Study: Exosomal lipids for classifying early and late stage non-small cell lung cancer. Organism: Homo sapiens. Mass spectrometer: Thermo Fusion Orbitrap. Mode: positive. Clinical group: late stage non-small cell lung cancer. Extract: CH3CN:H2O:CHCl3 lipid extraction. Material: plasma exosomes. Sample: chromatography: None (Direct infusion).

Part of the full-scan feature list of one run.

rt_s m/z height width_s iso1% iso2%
144 921.731 1.1e5 108 62 -
144 923.746 8.8e4 92 - -
144 647.538 7.3e4 59 - -
155 270.978 1.8e5 75 - -
155 542.927 1.2e5 43 - -
155 474.940 1.1e5 75 - -
160 610.915 9.4e4 48 - -
160 678.902 8.3e4 27 - -
160 294.939 8.0e4 27 - -
160 378.900 6.7e4 22 - -
166 226.951 4.5e5 38 - -
166 566.889 4.2e5 27 - -
166 430.914 3.9e5 27 - -
166 498.901 3.7e5 27 - -
166 634.876 2.7e5 27 - -
166 702.864 2.3e5 27 - -
166 362.926 2.2e5 38 - -
166 446.888 1.4e5 27 - -
166 624.847 1.3e5 27 - -
166 556.860 1.2e5 27 - -
166 242.925 1.2e5 27 - -
166 488.872 1.1e5 27 - -
166 420.885 1.1e5 27 - -
166 770.851 1.1e5 16 - -
166 582.863 1.0e5 27 - -
166 692.835 1.0e5 27 - -
166 650.850 1.0e5 27 - -
166 514.875 9.8e4 27 - -
166 718.837 7.3e4 22 - -
182 418.265 7.0e4 32 - -
187 288.290 4.8e6 32 17 -
187 338.342 4.3e6 167 - -
187 680.480 4.2e6 38 46 9
187 193.122 3.9e6 32 12 -
187 219.174 3.8e6 38 15 -
187 244.263 2.9e6 38 15 -
187 195.102 2.7e6 32 10 -
187 529.462 2.6e6 22 39 5
187 235.169 2.2e6 162 - -
187 221.154 2.1e6 32 12 -
187 753.613 2.0e6 167 42 -
187 316.321 1.6e6 32 20 -
187 315.253 1.4e6 167 - -
187 663.454 1.4e6 38 44 11
187 758.570 1.3e6 167 51 -
187 520.333 1.3e6 32 23 -
187 874.786 1.2e6 32 51 12
187 272.295 1.0e6 38 17 -
187 286.274 1.0e6 32 - -
187 578.514 9.6e5 22 36 -
187 675.678 9.6e5 32 44 -
187 270.279 9.2e5 162 - -
187 316.212 9.0e5 97 - -
187 209.117 8.5e5 32 12 -
187 666.618 8.3e5 167 44 -
187 876.802 8.2e5 27 - -
187 548.504 7.5e5 22 35 -
187 682.671 7.0e5 27 44 -
187 564.359 6.8e5 32 28 -
187 696.687 6.8e5 27 53 -
187 249.185 6.7e5 32 - -
187 786.601 6.6e5 167 - -
187 668.655 6.2e5 27 45 -
187 724.718 6.0e5 22 - -
187 179.107 5.6e5 27 - -
187 872.770 5.4e5 32 61 -
187 255.159 5.4e5 32 13 -
187 369.352 5.3e5 43 - -
187 710.702 5.3e5 22 - -
187 304.285 5.2e5 27 - -
187 900.801 4.8e5 27 65 -
187 277.216 4.6e5 27 19 -
187 239.128 4.5e5 27 - -
187 473.399 4.4e5 22 28 -
187 428.249 4.4e5 22 - -
187 404.329 4.1e5 22 - -
187 564.499 4.0e5 22 41 -
187 225.112 3.9e5 27 - -
187 738.734 3.8e5 27 - -
187 829.799 3.6e5 27 46 -
187 336.326 3.5e5 22 - -
187 902.817 3.5e5 27 73 -
187 608.385 3.4e5 32 - -
187 848.770 3.4e5 32 60 -
187 599.444 3.4e5 27 33 -
187 223.133 3.4e5 27 - -
187 582.465 3.4e5 22 - -
187 283.190 3.4e5 32 - -
187 565.567 3.3e5 43 - -
187 277.180 3.3e5 27 - -
187 583.470 3.2e5 22 47 -
187 331.224 3.1e5 38 - -
187 217.159 3.1e5 27 - -
187 752.749 3.0e5 22 56 -
187 784.585 3.0e5 162 - -
187 570.458 2.9e5 32 - -
187 850.786 2.9e5 32 - -
187 299.185 2.8e5 27 - -
187 271.154 2.8e5 32 - -
187 221.117 2.7e5 27 - -
187 655.643 2.7e5 27 - -
187 606.546 2.6e5 22 - -
187 736.543 2.6e5 27 39 -
187 648.380 2.5e5 32 - -
187 537.535 2.5e5 38 - -
187 782.570 2.4e5 38 - -
187 237.148 2.4e5 27 - -
187 300.290 2.4e5 27 - -
187 303.116 2.3e5 22 - -
187 349.178 2.3e5 43 - -
187 594.161 2.3e5 22 - -
187 415.254 2.3e5 32 - -
187 279.232 2.2e5 27 - -
187 668.634 2.2e5 38 - -
187 269.138 2.2e5 27 - -
187 253.180 2.2e5 27 - -
187 585.428 2.2e5 27 - -
187 241.143 2.2e5 32 - -
187 384.223 2.2e5 22 - -
187 291.195 2.2e5 22 - -
187 332.316 2.1e5 27 - -
187 207.174 2.1e5 27 - -
187 191.107 2.0e5 32 - -
187 251.164 2.0e5 32 - -
187 505.425 1.9e5 22 - -
187 267.159 1.9e5 27 - -
187 269.175 1.9e5 27 - -
187 658.510 1.8e5 97 - -
187 569.454 1.8e5 22 - -
187 265.180 1.8e5 32 - -
187 267.195 1.8e5 27 - -
187 702.536 1.8e5 27 - -
187 333.204 1.8e5 32 - -
187 303.193 1.8e5 38 - -
187 694.496 1.8e5 27 55 -
187 302.269 1.8e5 27 - -
187 878.808 1.8e5 22 - -
187 328.248 1.8e5 27 - -
187 297.170 1.7e5 27 - -
187 692.406 1.7e5 27 - -
187 367.336 1.7e5 27 - -
187 846.755 1.7e5 27 - -
187 295.190 1.6e5 27 - -
187 253.143 1.6e5 27 - -
187 533.456 1.6e5 22 - -
187 281.211 1.6e5 32 - -
187 225.149 1.6e5 32 - -
187 561.331 1.6e5 27 - -
187 758.222 1.6e5 38 - -
187 311.222 1.6e5 27 - -
187 766.765 1.5e5 27 - -
187 330.300 1.5e5 32 - -
187 313.201 1.5e5 32 - -
187 281.175 1.5e5 27 - -
187 896.770 1.5e5 32 - -
187 227.128 1.5e5 27 - -
187 236.177 1.4e5 27 - -
187 411.222 1.4e5 22 - -
187 233.154 1.4e5 32 - -
187 285.170 1.4e5 27 - -
187 367.196 1.4e5 22 - -
187 580.494 1.4e5 22 - -
187 263.164 1.4e5 27 - -
187 562.343 1.3e5 22 - -
187 881.757 1.3e5 32 - -
187 297.206 1.3e5 22 - -
187 279.195 1.3e5 27 - -
187 217.105 1.2e5 16 - -
187 309.206 1.2e5 32 - -
187 627.475 1.2e5 27 - -
187 257.138 1.2e5 32 - -
187 323.222 1.2e5 27 - -
187 295.227 1.1e5 32 - -
187 203.107 1.1e5 27 - -
187 309.242 1.1e5 32 - -
187 291.136 1.1e5 75 - -
187 307.227 1.1e5 27 - -
187 223.096 1.1e5 38 - -
187 263.201 1.1e5 22 - -
187 197.117 1.1e5 43 - -
187 207.138 1.1e5 27 - -
187 293.211 1.1e5 27 - -
187 341.232 1.1e5 32 - -
187 258.170 1.0e5 32 - -
187 299.162 1.0e5 22 - -
187 354.337 1.0e5 22 - -
187 271.274 1.0e5 81 - -
187 369.384 1.0e5 27 - -
187 342.264 9.8e4 27 - -
187 388.342 9.7e4 27 - -
187 360.238 9.5e4 44 - -
187 399.251 9.5e4 38 - -
187 211.133 9.5e4 32 - -
187 325.201 9.5e4 27 - -
187 223.169 9.4e4 22 - -
187 227.164 9.4e4 75 - -
187 692.480 9.4e4 54 - -
187 255.123 9.3e4 32 - -
187 327.217 9.3e4 27 - -
187 217.083 9.2e4 32 - -
